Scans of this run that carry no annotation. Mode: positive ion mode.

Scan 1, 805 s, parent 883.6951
200.9542  38, 226.9518  32, 783.6916  34, 880.7039  25, 881.7024  421, 883.7004  999

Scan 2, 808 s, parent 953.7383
158.9669  22, 179.0015  17, 193.0166  24, 193.0545  21, 200.9543  27, 226.9528  43, 297.2958  18, 311.3117  20, 445.3388  18, 478.8757  19, 529.4324  27, 530.4282  26, 546.8677  18, 951.8317  15, 953.7441  999

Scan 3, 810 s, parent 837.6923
158.9648  10, 179.0011  10, 180.0018  11, 441.2978  26, 783.6882  176, 784.6902  166, 785.6901  117, 786.6902  66, 787.6887  18, 837.6953  999

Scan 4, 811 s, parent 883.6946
158.9674  28, 200.9521  23, 226.9515  38, 519.3896  20, 771.6690  28, 772.6745  30, 783.6864  48, 811.6672  22, 881.7023  542, 883.7007  999

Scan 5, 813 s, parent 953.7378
200.9526  29, 226.9497  54, 297.2972  45, 298.3022  22, 311.3117  31, 315.3069  18, 445.3379  23, 529.4258  32, 530.4305  33, 949.8244  18, 950.8251  16, 951.8348  22, 951.8764  23, 953.7425  999

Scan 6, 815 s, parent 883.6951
200.9554  32, 226.9514  37, 446.3411  29, 478.8837  27, 519.3832  20, 520.3813  22, 521.3909  21, 771.6726  30, 783.6917  42, 881.7032  633, 881.8220  34, 883.7012  999

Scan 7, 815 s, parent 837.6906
158.9666  12, 179.0032  16, 180.9993  11, 226.9514  15, 263.0932  12, 783.6885  140, 784.6904  196, 785.6912  103, 786.6895  32, 787.6974  10, 837.6957  999

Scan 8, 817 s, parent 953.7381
158.9659  21, 179.0021  22, 200.9520  19, 226.9524  63, 237.0798  37, 267.0352  18, 297.2968  42, 298.3000  17, 311.3119  16, 529.4262  25, 530.4257  27, 531.4268  16, 602.4874  17, 950.8180  20, 951.8137  22, 953.7432  999

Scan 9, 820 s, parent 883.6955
183.0143  23, 226.9505  52, 478.8782  37, 519.3842  22, 520.3879  26, 521.3881  19, 771.6711  24, 772.6751  25, 773.6761  22, 783.6866  38, 881.7043  559, 883.7001  999

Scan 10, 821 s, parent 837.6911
179.0018  12, 200.9554  10, 226.9544  18, 783.6898  190, 784.6906  155, 785.6921  106, 786.6906  45, 787.6913  19, 788.6907  14, 837.6964  999

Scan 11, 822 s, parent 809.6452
193.0550  929, 200.9535  999, 445.3368  820, 446.3342  414, 646.8223  437, 697.6212  484, 698.6143  640, 769.6710  601, 770.6761  765, 771.6780  390

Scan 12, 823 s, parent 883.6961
158.9675  23, 226.9543  17, 478.8780  24, 519.3851  18, 771.6740  20, 772.6724  17, 783.6887  42, 881.7038  501, 883.7013  999

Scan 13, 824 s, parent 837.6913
179.0020  10, 226.9521  9, 783.6880  146, 784.6902  187, 784.7969  9, 785.6906  125, 786.6912  45, 787.6932  11, 837.6962  999

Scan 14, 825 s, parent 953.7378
158.9660  40, 179.0029  44, 193.0187  21, 193.0537  22, 200.9538  42, 226.9512  34, 237.0802  63, 238.0791  30, 267.0340  18, 277.1478  24, 297.2970  50, 299.2978  18, 311.3141  21, 431.2790  22, 445.3372  22, 519.3850  19, 529.4266  28, 601.4868  19, 949.8265  25, 951.8862  18, 953.7453  999

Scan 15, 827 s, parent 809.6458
193.0550  842, 195.0518  357, 200.9522  642, 226.9554  364, 445.3345  500, 446.3384  471, 447.3361  392, 519.3815  407, 697.6245  378, 698.6183  464, 699.6136  578, 769.6749  714, 770.6779  999, 771.6677  435

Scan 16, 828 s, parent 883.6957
158.9657  20, 200.9531  44, 226.9535  24, 771.6750  23, 772.6735  34, 783.6868  21, 881.7059  554, 883.7019  999

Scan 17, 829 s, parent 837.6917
179.0022  12, 200.9527  14, 226.9517  18, 436.8905  9, 783.6890  161, 784.6909  162, 785.6912  107, 786.6915  58, 787.6949  16, 837.6969  999

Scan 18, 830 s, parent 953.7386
179.0047  15, 200.9531  27, 226.9526  23, 237.0798  17, 277.1477  15, 297.2966  38, 298.2994  22, 311.3136  30, 381.3918  18, 445.3318  14, 446.3372  23, 519.3230  14, 529.4283  20, 530.4308  27, 951.7264  17, 951.8840  17, 953.7440  999

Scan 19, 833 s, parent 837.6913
179.0019  11, 783.6893  174, 784.6912  182, 785.6915  116, 786.6909  31, 788.6821  14, 835.5451  9, 837.6970  999

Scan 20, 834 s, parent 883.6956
200.9529  17, 226.9516  25, 546.8666  19, 771.6691  17, 772.6736  18, 773.6723  20, 783.6846  54, 881.7043  491, 883.7004  999

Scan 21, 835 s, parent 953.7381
158.9649  15, 179.0040  16, 180.9998  14, 193.0552  16, 226.9517  28, 297.2965  34, 298.3011  20, 311.3105  18, 315.3074  16, 329.3219  15, 445.3331  21, 529.4260  27, 530.4281  31, 531.4260  17, 601.4890  16, 697.6147  15, 951.7267  13, 953.7443  999

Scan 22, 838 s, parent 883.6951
158.9639  26, 178.9987  19, 183.0126  18, 226.9529  34, 267.1058  16, 529.4256  18, 771.6696  17, 772.6783  36, 773.6700  22, 783.6882  27, 881.7048  448, 881.8260  20, 883.7003  999

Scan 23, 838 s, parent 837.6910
147.0677  15, 179.0021  11, 221.0852  22, 222.0861  14, 226.9520  12, 266.9984  23, 281.0513  41, 282.0499  17, 283.0492  18, 341.0163  22, 343.0178  17, 355.0695  47, 356.0687  16, 357.0684  21, 430.0858  8, 783.6874  161, 784.6910  162, 785.6901  100, 786.6894  52, 787.6927  17, 797.6973  10, 837.6960  999

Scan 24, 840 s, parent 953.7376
170.0233  16, 179.0030  24, 200.9536  27, 226.9523  22, 263.0956  14, 267.0323  24, 297.2985  32, 298.2957  20, 311.3112  20, 312.3175  17, 315.3048  22, 329.3237  20, 382.3893  17, 529.4302  27, 530.4305  27, 697.6182  20, 949.7322  22, 949.8266  18, 951.7223  22, 951.8747  18, 953.7440  999

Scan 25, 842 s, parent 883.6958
179.0020  20, 200.9525  25, 226.9514  29, 267.1047  17, 771.6705  41, 772.6777  21, 783.6862  18, 880.6930  16, 881.7042  503, 881.8469  17, 883.7000  999

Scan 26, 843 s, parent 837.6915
207.0330  35, 221.0852  137, 222.0856  55, 223.0830  35, 266.9987  36, 281.0511  124, 282.0520  82, 283.0487  51, 341.0182  65, 342.0182  33, 343.0152  33, 355.0688  224, 356.0701  127, 357.0683  112, 358.0673  46, 415.0353  33, 417.0338  32, 783.6884  230, 784.6901  185, 785.6923  143, 786.6926  70, 837.6967  999

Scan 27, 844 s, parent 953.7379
179.0019  28, 193.0548  32, 194.9968  13, 200.9534  19, 226.9541  20, 278.1465  14, 297.2966  52, 298.2967  14, 311.3110  22, 315.3055  24, 329.3221  16, 445.3354  23, 446.3372  17, 519.3187  19, 529.4281  45, 530.4290  17, 546.8643  16, 548.4411  19, 949.8212  14, 951.7301  13, 953.7445  999

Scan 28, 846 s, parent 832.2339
147.0679  57, 207.0334  71, 221.0851  340, 222.0863  77, 281.0508  410, 282.0520  114, 283.0501  55, 295.1017  80, 341.0181  104, 355.0691  999, 356.0700  378, 357.0675  171, 358.0687  47, 415.0364  75, 429.0881  202, 430.0876  57, 503.1061  122, 504.1076  51, 783.6877  722, 784.6899  390, 785.6915  179, 826.6810  54

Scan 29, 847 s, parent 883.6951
158.9670  14, 200.9523  21, 519.3860  17, 520.3854  22, 529.4324  19, 771.6738  21, 773.6608  15, 783.6862  45, 881.7039  413, 883.7010  999

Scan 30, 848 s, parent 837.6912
207.0327  16, 221.0858  49, 222.0851  25, 223.0828  15, 226.9533  17, 281.0510  58, 282.0529  31, 341.0181  20, 355.0698  118, 356.0701  108, 357.0679  58, 358.0686  14, 416.0360  14, 430.0881  15, 503.1054  16, 504.1053  17, 505.1027  15, 783.6882  118, 784.6902  166, 785.6907  90, 786.6906  51, 837.6964  999

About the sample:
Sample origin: Streptomyces
Mass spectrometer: Bruker maXis ESI Quadrupole TOF
Medium: YPM agar
Extract: methanol, solid phase extraction
Material: agar culture extract
Keywords: Streptomyces, Insect-associated
Accession: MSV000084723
